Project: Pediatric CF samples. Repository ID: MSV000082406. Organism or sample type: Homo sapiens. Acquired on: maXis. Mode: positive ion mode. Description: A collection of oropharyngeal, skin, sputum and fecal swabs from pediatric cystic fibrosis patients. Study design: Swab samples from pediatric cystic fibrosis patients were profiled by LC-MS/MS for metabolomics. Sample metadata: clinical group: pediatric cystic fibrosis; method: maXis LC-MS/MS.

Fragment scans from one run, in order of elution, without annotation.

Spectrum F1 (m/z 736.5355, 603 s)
Ion m/z | RA
----- | -----
124.0367 | 8
133.0850 | 14
185.1949 | 8
214.1874 | 10
261.2209 | 9
279.2178 | 8
322.2452 | 8
411.2140 | 8
453.2938 | 14
477.3620 | 10
555.4623 | 8
733.5070 | 12
734.5292 | 8
736.5364 | 100

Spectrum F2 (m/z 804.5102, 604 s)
Ion m/z | RA
----- | -----
283.2643 | 34
341.0109 | 100
342.0181 | 22
359.0225 | 72
369.0787 | 11
381.1508 | 19
397.0759 | 18
415.0870 | 38
453.1348 | 11
471.1500 | 39
505.3384 | 10
527.2104 | 31
528.2100 | 17
801.5405 | 16

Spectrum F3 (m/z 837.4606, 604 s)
Ion m/z | RA
----- | -----
293.2028 | 3
309.2766 | 13
310.2831 | 5
337.1014 | 3
491.3757 | 4
642.3317 | 3
770.5352 | 3
833.5696 | 4
833.6285 | 3
834.4636 | 4
834.6357 | 5
835.4835 | 20
835.5637 | 6
837.4611 | 100

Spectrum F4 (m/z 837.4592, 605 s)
Ion m/z | RA
----- | -----
117.0906 | 2
175.1305 | 2
309.2783 | 7
310.2842 | 3
311.2900 | 2
351.2615 | 2
482.2141 | 2
538.2617 | 2
549.4260 | 2
779.4255 | 2
781.4021 | 4
835.4788 | 14
835.6297 | 2
837.4609 | 100

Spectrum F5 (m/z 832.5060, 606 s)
Ion m/z | RA
----- | -----
309.2763 | 55
310.2797 | 24
335.1453 | 30
367.0327 | 17
398.0700 | 15
409.2224 | 15
425.0671 | 14
425.1471 | 16
481.2075 | 36
537.2666 | 100
538.2688 | 28
566.2670 | 14
639.3344 | 80
640.3382 | 43

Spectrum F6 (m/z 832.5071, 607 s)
Ion m/z | RA
----- | -----
295.0075 | 9
309.2772 | 47
310.2806 | 11
379.1369 | 11
425.0727 | 11
435.2023 | 14
481.2046 | 24
537.2677 | 100
538.2696 | 19
563.2892 | 13
611.3374 | 9
639.3312 | 65
640.3358 | 22
829.4879 | 10

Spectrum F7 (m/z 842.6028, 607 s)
Ion m/z | RA
----- | -----
117.0899 | 31
157.1215 | 37
175.1334 | 30
186.1224 | 26
233.1740 | 31
291.2178 | 24
541.2255 | 24
563.3729 | 23
727.4274 | 55
838.4556 | 100
839.4504 | 62
839.5413 | 23
840.4637 | 33
842.6057 | 66

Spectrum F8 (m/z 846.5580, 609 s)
Ion m/z | RA
----- | -----
117.0916 | 11
233.1718 | 7
355.0285 | 37
356.0299 | 10
389.2462 | 8
411.0887 | 13
412.0940 | 8
429.0988 | 7
485.1640 | 7
506.3396 | 7
541.2316 | 13
621.4109 | 10
679.4561 | 8
844.5816 | 100

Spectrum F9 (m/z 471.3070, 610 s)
Ion m/z | RA
----- | -----
95.0827 | 10
106.0726 | 9
135.1189 | 12
142.0802 | 9
150.0593 | 9
167.0725 | 9
175.1489 | 8
337.0964 | 10
401.3022 | 18
451.3473 | 9
452.3532 | 9
468.3783 | 16
469.3869 | 12
471.3098 | 100

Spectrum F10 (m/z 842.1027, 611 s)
Ion m/z | RA
----- | -----
117.0911 | 54
157.1227 | 44
175.1321 | 77
186.1233 | 53
215.1443 | 56
233.1736 | 100
244.1659 | 52
273.1861 | 46
291.2145 | 39
302.2091 | 35
447.2942 | 28
679.4565 | 31
839.6260 | 29
842.0995 | 72

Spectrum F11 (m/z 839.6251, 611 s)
Ion m/z | RA
----- | -----
117.0910 | 55
157.1230 | 58
175.1315 | 61
186.1252 | 30
233.1725 | 59
273.1854 | 25
291.2151 | 60
299.7278 | 26
349.2568 | 28
563.3792 | 25
621.4255 | 24
679.4526 | 26
837.4616 | 100
839.6197 | 53

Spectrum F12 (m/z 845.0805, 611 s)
Ion m/z | RA
----- | -----
117.0917 | 14
175.1341 | 22
186.1225 | 18
215.1438 | 18
233.1730 | 20
244.1656 | 21
389.2539 | 17
447.2947 | 20
505.3340 | 14
621.4160 | 17
842.1019 | 18
842.5977 | 29
843.1028 | 16
845.0828 | 100

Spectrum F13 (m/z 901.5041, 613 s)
Ion m/z | RA
----- | -----
209.1135 | 3
283.2628 | 4
292.2061 | 3
443.7086 | 3
508.1183 | 3
557.3702 | 4
635.3342 | 3
898.6143 | 3
898.6832 | 3
898.7393 | 3
899.5916 | 5
899.6718 | 4
899.7500 | 4
901.5030 | 100

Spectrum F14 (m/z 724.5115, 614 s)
Ion m/z | RA
----- | -----
117.0904 | 57
157.1223 | 48
175.1306 | 100
233.1720 | 41
244.1647 | 39
267.1753 | 24
283.2633 | 35
291.2172 | 31
331.2283 | 24
447.2881 | 73
505.3456 | 29
621.4138 | 56
680.4563 | 26
720.6243 | 28

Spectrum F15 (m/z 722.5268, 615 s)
Ion m/z | RA
----- | -----
115.0772 | 27
117.0914 | 55
157.1214 | 64
175.1324 | 100
233.1761 | 62
283.2614 | 69
284.2633 | 20
302.2085 | 30
326.1989 | 23
390.2459 | 20
447.2969 | 24
674.5063 | 22
719.5052 | 36
720.6299 | 30

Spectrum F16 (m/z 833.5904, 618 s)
Ion m/z | RA
----- | -----
117.0886 | 44
175.1363 | 31
233.1758 | 100
309.2786 | 56
310.2803 | 30
349.2557 | 42
517.3847 | 69
518.3923 | 29
652.5867 | 36
679.4703 | 27
829.6122 | 32
830.0576 | 39
831.5787 | 53
833.5999 | 29

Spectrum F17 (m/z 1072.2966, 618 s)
Ion m/z | RA
----- | -----
101.1006 | 49
117.0917 | 33
159.1412 | 62
175.1319 | 100
215.1659 | 47
273.1832 | 38
280.7131 | 36
291.2162 | 43
293.2080 | 33
351.2322 | 44
357.7710 | 32
407.3163 | 39
444.8251 | 80
621.4246 | 49

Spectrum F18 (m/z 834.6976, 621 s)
Ion m/z | RA
----- | -----
117.0945 | 12
157.1206 | 19
233.1115 | 13
233.1730 | 11
309.2780 | 100
310.2807 | 14
311.2893 | 17
337.1021 | 15
365.1342 | 17
447.2856 | 11
517.3820 | 16
519.3971 | 13
737.4834 | 11
834.6942 | 29

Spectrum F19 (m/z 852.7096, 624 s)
Ion m/z | RA
----- | -----
162.1422 | 8
169.0851 | 9
173.1328 | 10
283.2637 | 100
284.2648 | 40
305.2407 | 14
474.2844 | 8
808.0073 | 9
835.6752 | 11
849.5043 | 14
849.6287 | 10
849.6769 | 10
850.5726 | 13
852.7087 | 36

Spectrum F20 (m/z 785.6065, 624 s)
Ion m/z | RA
----- | -----
183.2078 | 15
184.0733 | 17
215.1497 | 22
260.2361 | 25
365.1384 | 14
438.2903 | 14
525.8549 | 15
570.5218 | 22
781.5825 | 15
782.5650 | 16
783.5409 | 55
783.6023 | 29
783.8719 | 40
785.6089 | 100

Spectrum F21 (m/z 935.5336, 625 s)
Ion m/z | RA
----- | -----
167.1098 | 6
226.9527 | 6
235.1683 | 5
237.1589 | 7
365.1979 | 7
394.0180 | 5
411.0202 | 9
417.3459 | 7
453.2465 | 6
517.4182 | 5
523.1419 | 6
769.5162 | 7
933.6869 | 10
935.5304 | 100

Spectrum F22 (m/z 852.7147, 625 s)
Ion m/z | RA
----- | -----
91.0566 | 7
147.1147 | 13
199.1725 | 8
226.9489 | 19
283.2636 | 100
284.2679 | 29
287.2319 | 8
315.2904 | 10
485.4101 | 9
716.5266 | 8
782.5677 | 9
850.5040 | 11
850.5610 | 13
852.7264 | 38

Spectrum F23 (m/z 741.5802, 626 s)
Ion m/z | RA
----- | -----
111.1068 | 6
133.0835 | 9
177.1122 | 7
177.1696 | 8
226.9582 | 8
397.3787 | 10
429.2677 | 7
436.3834 | 6
453.2953 | 8
737.5932 | 8
738.5403 | 9
739.4472 | 8
739.5715 | 17
741.5829 | 100

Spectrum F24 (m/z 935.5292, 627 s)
Ion m/z | RA
----- | -----
191.1753 | 7
213.0687 | 5
307.2562 | 7
411.0242 | 7
500.8630 | 8
525.1596 | 8
639.2897 | 5
795.6289 | 5
931.6805 | 5
932.6693 | 10
933.5256 | 9
933.6633 | 9
933.7352 | 6
935.5338 | 100

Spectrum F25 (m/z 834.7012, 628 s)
Ion m/z | RA
----- | -----
133.0852 | 10
169.0994 | 6
177.1137 | 8
271.2639 | 9
309.2772 | 100
310.2821 | 10
337.1054 | 8
353.2979 | 7
507.3704 | 6
531.3902 | 6
831.6715 | 6
832.6391 | 7
832.6826 | 10
834.7029 | 39

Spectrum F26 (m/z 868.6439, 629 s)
Ion m/z | RA
----- | -----
115.0750 | 32
117.0903 | 49
157.1217 | 58
175.1324 | 70
186.1224 | 52
215.1440 | 39
233.1728 | 100
244.1635 | 39
270.7064 | 38
273.1844 | 49
291.2148 | 45
505.3304 | 32
563.3738 | 27
868.6442 | 61

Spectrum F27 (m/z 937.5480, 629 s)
Ion m/z | RA
----- | -----
191.1021 | 2
279.2247 | 2
315.2779 | 1
395.0225 | 3
413.0334 | 4
414.0373 | 2
469.0923 | 3
525.1592 | 3
526.1622 | 3
881.4575 | 2
935.5365 | 29
935.6917 | 1
935.7498 | 1
937.5484 | 100

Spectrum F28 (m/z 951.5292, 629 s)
Ion m/z | RA
----- | -----
175.1315 | 5
323.2498 | 6
447.2946 | 6
485.3527 | 5
494.2195 | 6
873.5901 | 11
874.5994 | 5
947.5064 | 5
947.7370 | 8
947.7915 | 6
948.7172 | 5
949.5520 | 19
949.7466 | 6
951.5242 | 100

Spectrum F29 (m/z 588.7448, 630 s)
Ion m/z | RA
----- | -----
117.0888 | 50
157.1199 | 38
175.1375 | 44
186.1257 | 31
233.1738 | 44
267.1950 | 37
275.1552 | 33
307.1860 | 100
331.2015 | 31
389.2523 | 85
447.2910 | 78
505.3257 | 34
563.3739 | 31
585.4613 | 100

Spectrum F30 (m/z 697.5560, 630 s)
Ion m/z | RA
----- | -----
106.0785 | 6
109.1049 | 9
211.0908 | 5
227.1255 | 7
243.1326 | 5
361.2305 | 8
387.2488 | 8
431.2639 | 6
505.3915 | 6
511.4052 | 11
694.5411 | 7
695.5409 | 21
695.6514 | 8
697.5549 | 100

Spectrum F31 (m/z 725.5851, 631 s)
Ion m/z | RA
----- | -----
117.0904 | 18
175.1338 | 9
233.1723 | 13
273.1823 | 9
389.2492 | 11
409.7733 | 9
447.2932 | 17
505.3316 | 11
506.3443 | 10
621.4253 | 11
679.4506 | 14
723.5410 | 13
723.5882 | 11
725.5868 | 100

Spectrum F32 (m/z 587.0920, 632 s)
Ion m/z | RA
----- | -----
115.0757 | 29
175.1313 | 30
186.1206 | 26
233.1721 | 40
301.1746 | 27
317.1701 | 25
331.2101 | 23
351.2200 | 23
389.2552 | 47
445.2723 | 29
447.2924 | 100
505.3298 | 65
563.3734 | 40
585.4562 | 40

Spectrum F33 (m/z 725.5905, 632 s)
Ion m/z | RA
----- | -----
175.1313 | 13
199.1680 | 22
283.2611 | 13
331.2090 | 14
389.2480 | 28
438.2834 | 19
447.2925 | 32
467.3065 | 22
505.3312 | 24
563.3707 | 26
621.4079 | 22
679.4536 | 22
723.5515 | 16
725.5889 | 100

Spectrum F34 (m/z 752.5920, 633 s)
Ion m/z | RA
----- | -----
133.0891 | 8
151.1026 | 8
203.1773 | 8
227.1980 | 100
283.2702 | 7
311.3044 | 22
312.2906 | 9
332.2373 | 9
479.3415 | 8
748.6245 | 9
749.5981 | 9
749.6564 | 10
750.5328 | 9
750.5816 | 22

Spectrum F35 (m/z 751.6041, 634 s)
Ion m/z | RA
----- | -----
133.0867 | 11
145.1030 | 15
151.1154 | 9
177.1093 | 13
227.1961 | 31
255.2271 | 11
267.2368 | 8
309.2771 | 17
310.2814 | 14
311.2868 | 26
312.2891 | 17
466.3616 | 8
471.3038 | 8
751.6041 | 100

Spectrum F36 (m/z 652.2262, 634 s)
Ion m/z | RA
----- | -----
183.1021 | 3
337.1032 | 100
338.1056 | 20
339.1142 | 4
411.3577 | 5
650.5278 | 4

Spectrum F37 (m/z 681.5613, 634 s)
Ion m/z | RA
----- | -----
199.1656 | 7
200.1692 | 5
337.1029 | 37
338.1081 | 13
365.1352 | 100
366.1400 | 19
367.1429 | 4
679.5115 | 7
681.5610 | 24

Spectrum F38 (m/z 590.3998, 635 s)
Ion m/z | RA
----- | -----
117.0890 | 38
307.1906 | 42
317.1716 | 27
319.1878 | 25
389.2510 | 70
409.2633 | 25
447.2913 | 71
467.3156 | 27
505.3310 | 31
563.3738 | 34
587.4134 | 22
587.5557 | 57
588.5485 | 41
590.3979 | 100

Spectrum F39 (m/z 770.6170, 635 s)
Ion m/z | RA
----- | -----
107.0886 | 8
117.0913 | 12
199.1667 | 14
291.1988 | 10
295.2422 | 9
303.1190 | 9
365.1497 | 9
381.0769 | 9
411.3625 | 9
524.3396 | 8
631.4194 | 8
767.6464 | 14
768.5327 | 12
770.6212 | 100

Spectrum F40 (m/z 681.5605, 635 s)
Ion m/z | RA
----- | -----
199.1696 | 20
239.1459 | 4
284.2699 | 7
337.1026 | 62
338.1068 | 10
365.1350 | 100
366.1415 | 34
367.1375 | 4
401.2297 | 5
525.3853 | 4
678.6043 | 4
679.4940 | 4
679.5360 | 7
681.5626 | 41

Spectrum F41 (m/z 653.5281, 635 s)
Ion m/z | RA
----- | -----
337.1028 | 100
338.1064 | 22
339.1112 | 5
345.2364 | 5
411.3719 | 3
499.3805 | 3
651.5110 | 6
651.5518 | 5
653.5333 | 30

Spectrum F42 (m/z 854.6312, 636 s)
Ion m/z | RA
----- | -----
117.0918 | 24
157.1224 | 12
175.1296 | 13
203.1249 | 20
233.1723 | 19
283.2639 | 34
417.2395 | 9
475.2857 | 9
591.3719 | 9
621.4200 | 14
851.5986 | 9
852.0873 | 9
852.5638 | 10
854.6301 | 100

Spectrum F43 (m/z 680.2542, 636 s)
Ion m/z | RA
----- | -----
199.1682 | 13
200.1698 | 4
283.2616 | 16
284.2673 | 7
337.1005 | 44
338.1089 | 9
339.1069 | 5
365.1333 | 100
366.1352 | 25
677.5198 | 4
678.4921 | 4
678.6155 | 4

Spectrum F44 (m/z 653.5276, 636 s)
Ion m/z | RA
----- | -----
233.0735 | 3
282.2833 | 8
337.1046 | 100
338.1063 | 32
339.1164 | 5
361.2410 | 4
499.3835 | 3
651.4623 | 8
651.5167 | 5
653.5301 | 21

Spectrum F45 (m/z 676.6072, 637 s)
Ion m/z | RA
----- | -----
199.1709 | 5
237.1384 | 4
267.1159 | 4
283.2606 | 37
284.2649 | 4
284.3251 | 3
337.1033 | 42
338.1158 | 3
345.2442 | 3
365.1352 | 100
366.1372 | 13
393.2792 | 4
439.2975 | 3
674.4742 | 4

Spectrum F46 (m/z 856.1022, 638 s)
Ion m/z | RA
----- | -----
117.0922 | 39
157.1231 | 53
175.1314 | 89
200.1197 | 49
233.1753 | 94
291.2208 | 56
407.2995 | 42
852.5920 | 39
852.7045 | 50
853.5538 | 37
853.6253 | 91
853.7186 | 42
854.5613 | 38
856.1011 | 100

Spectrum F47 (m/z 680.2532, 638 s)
Ion m/z | RA
----- | -----
199.1694 | 5
283.2634 | 11
284.2686 | 5
337.1016 | 39
338.1067 | 16
365.1346 | 100
366.1364 | 24
367.1346 | 3
427.2725 | 4
677.5099 | 7
678.5499 | 4
678.5810 | 4

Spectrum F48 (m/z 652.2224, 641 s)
Ion m/z | RA
----- | -----
209.1132 | 3
337.1026 | 100
338.1086 | 15
339.1100 | 4
649.4901 | 5

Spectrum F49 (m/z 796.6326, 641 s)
Ion m/z | RA
----- | -----
99.0483 | 14
117.0924 | 13
157.1254 | 15
203.0629 | 12
223.1523 | 13
262.2580 | 15
311.2709 | 13
311.2931 | 15
312.2986 | 17
501.3802 | 13
793.5737 | 17
793.6408 | 16
794.5813 | 14
796.6320 | 100

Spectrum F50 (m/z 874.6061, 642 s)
Ion m/z | RA
----- | -----
157.1213 | 25
175.1313 | 47
186.1244 | 32
233.1739 | 26
291.2156 | 20
302.2056 | 22
389.2487 | 22
447.2922 | 45
621.4163 | 25
679.4604 | 22
871.1254 | 44
871.6324 | 34
872.1314 | 34
874.6062 | 100

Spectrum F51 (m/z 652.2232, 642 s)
Ion m/z | RA
----- | -----
327.1951 | 4
337.1037 | 100
338.1073 | 15
411.3609 | 5

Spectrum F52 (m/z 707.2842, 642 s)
Ion m/z | RA
----- | -----
111.0783 | 4
155.1036 | 5
157.1194 | 4
209.1505 | 4
227.1967 | 6
262.2638 | 4
310.2781 | 10
311.2918 | 13
312.2949 | 12
365.1345 | 100
366.1327 | 11
703.4978 | 4
704.5233 | 5
705.5502 | 9

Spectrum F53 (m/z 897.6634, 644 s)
Ion m/z | RA
----- | -----
157.1213 | 43
175.1305 | 76
215.1443 | 35
215.1679 | 37
233.1742 | 100
244.1666 | 35
262.1956 | 28
291.2169 | 64
357.7682 | 31
407.2959 | 33
621.4247 | 34
894.7190 | 29
895.7236 | 30
897.6656 | 75

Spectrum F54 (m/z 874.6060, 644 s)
Ion m/z | RA
----- | -----
175.1332 | 54
233.1738 | 50
244.1662 | 42
273.1837 | 39
291.2167 | 39
389.2488 | 58
447.2953 | 36
505.3341 | 36
680.4571 | 33
737.4947 | 32
871.1208 | 58
871.6411 | 44
872.1185 | 36
874.6047 | 100

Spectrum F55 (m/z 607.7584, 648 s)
Ion m/z | RA
----- | -----
117.0932 | 52
157.1230 | 36
175.1331 | 69
186.1260 | 32
233.1736 | 36
244.1678 | 38
273.1906 | 57
389.2461 | 86
446.2776 | 31
447.2954 | 91
496.3246 | 36
505.3331 | 100
563.3741 | 44
564.3873 | 37

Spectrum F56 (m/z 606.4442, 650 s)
Ion m/z | RA
----- | -----
117.0920 | 61
175.1319 | 47
186.1240 | 36
233.1733 | 90
313.1999 | 32
371.2379 | 30
389.2516 | 92
447.2940 | 100
467.3075 | 50
505.3364 | 95
561.3570 | 33
563.3824 | 58
603.4591 | 37
604.4683 | 38

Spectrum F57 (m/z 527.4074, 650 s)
Ion m/z | RA
----- | -----
95.0856 | 6
138.0994 | 6
157.1036 | 6
159.1178 | 5
163.1084 | 5
218.1090 | 6
243.1351 | 100
244.1418 | 17
273.1472 | 6
525.3539 | 14
525.4147 | 18
525.4614 | 6
525.5192 | 7
527.4089 | 61

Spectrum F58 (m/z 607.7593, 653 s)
Ion m/z | RA
----- | -----
117.0902 | 58
157.1226 | 33
175.1317 | 51
186.1236 | 25
233.1747 | 37
273.1869 | 24
291.2170 | 23
389.2504 | 74
447.2921 | 100
448.2967 | 25
467.3032 | 22
503.3144 | 23
505.3422 | 49
563.3737 | 60

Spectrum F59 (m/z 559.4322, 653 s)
Ion m/z | RA
----- | -----
261.1462 | 5
262.1485 | 3
275.1611 | 100
276.1624 | 19
301.1749 | 8
303.1929 | 7
411.3566 | 6
524.4636 | 3
557.4196 | 5
559.4383 | 26

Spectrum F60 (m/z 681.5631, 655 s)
Ion m/z | RA
----- | -----
283.2575 | 3
337.1064 | 52
338.1096 | 7
365.1363 | 100
366.1390 | 31
367.1404 | 4
401.2295 | 5
644.4390 | 4
679.5482 | 15
681.5613 | 85
